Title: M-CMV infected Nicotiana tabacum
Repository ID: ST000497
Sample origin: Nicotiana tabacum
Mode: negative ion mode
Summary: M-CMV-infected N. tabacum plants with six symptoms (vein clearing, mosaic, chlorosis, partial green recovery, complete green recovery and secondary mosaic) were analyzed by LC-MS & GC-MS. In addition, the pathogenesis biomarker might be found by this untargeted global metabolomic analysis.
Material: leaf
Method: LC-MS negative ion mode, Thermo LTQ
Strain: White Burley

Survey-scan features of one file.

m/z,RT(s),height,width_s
222.1,133,1.1e3,6
335.2,133,7.8e2,3
289.1,133,5.7e3,2
241.1,133,5.2e3,3
245.1,133,3.3e3,2
386.3,133,1.6e3,2
329.3,133,1.1e3,6
423.2,134,2.7e3,2
413.3,134,7.3e2,5
178.3,134,2.4e3,3
411.2,134,1.8e3,2
450.3,134,7.7e2,5
486.5,134,7.4e2,3
159.1,135,6.2e3,2
365.3,135,1.7e3,2
286.2,135,1.2e3,3
265.2,135,1.2e3,6
264.2,135,1.1e3,10
449.2,135,8.0e2,4
266.1,135,7.5e2,3
422.4,135,8.6e2,2
288.9,136,4.1e3,2
417.3,136,2.3e3,2
389.3,136,2.3e3,3
292.2,136,1.2e3,3
263.2,136,2.7e3,2
251.1,136,2.2e3,3
461.3,136,1.2e3,3
360.4,136,7.7e2,4
688.4,136,7.5e2,4
307.2,137,4.5e3,3
367.4,137,3.3e3,4
390.2,137,3.3e3,2
391.2,137,1.7e3,2
431.1,137,1.7e3,2
392.1,137,8.7e2,3
217.0,137,8.1e2,6
782.3,137,7.4e2,3
823.2,137,7.3e2,1
315.4,137,7.2e2,4
407.2,137,2.8e3,2
429.3,137,1.9e3,3
363.2,137,1.7e3,2
430.1,137,1.3e3,3
357.3,137,1.3e3,2
277.1,137,1.1e3,5
493.3,137,8.0e2,4
414.1,137,8.0e2,7
592.0,138,2.6e3,1
111.1,138,2.1e3,24
317.5,138,1.6e3,16
336.3,138,5.5e3,2
337.2,138,4.7e3,2
385.1,138,2.5e3,2
218.1,138,2.2e3,2
386.2,138,1.4e3,2
268.2,138,7.5e2,6
400.3,138,7.3e2,4
410.3,138,7.2e2,7
398.5,138,7.2e2,4
320.5,138,7.1e2,5
321.3,139,1.5e3,3
388.3,139,1.1e3,4
196.1,139,7.8e2,6
455.2,139,3.2e3,2
343.2,139,1.3e3,2
403.3,139,7.6e2,3
278.1,139,7.4e2,5
215.2,140,6.1e3,2
393.2,140,2.1e3,2
302.2,140,9.0e2,4
513.3,140,8.1e2,16
296.3,140,8.0e2,8
86.1,140,7.7e2,3
361.2,140,1.7e3,3
585.4,140,1.3e3,3
333.2,140,9.5e2,4
289.2,141,2.7e3,2
417.3,141,2.5e3,2
265.1,141,1.6e3,2
272.2,141,1.4e3,2
325.2,141,8.5e2,3
784.4,141,2.6e3,3
154.0,141,1.0e3,3
349.2,142,1.5e3,2
486.3,142,9.0e2,4
376.2,142,7.4e2,3
526.0,142,2.9e3,2
358.3,142,1.1e3,6
529.4,142,7.9e2,5
377.3,143,9.8e2,2
458.4,143,1.6e3,3
359.2,143,1.3e3,7
445.3,143,1.2e3,2
350.1,144,5.9e3,2
390.1,144,3.1e3,2
391.1,144,1.5e3,2
86.3,144,1.2e3,16
430.0,144,8.4e2,4
404.2,144,8.2e2,3
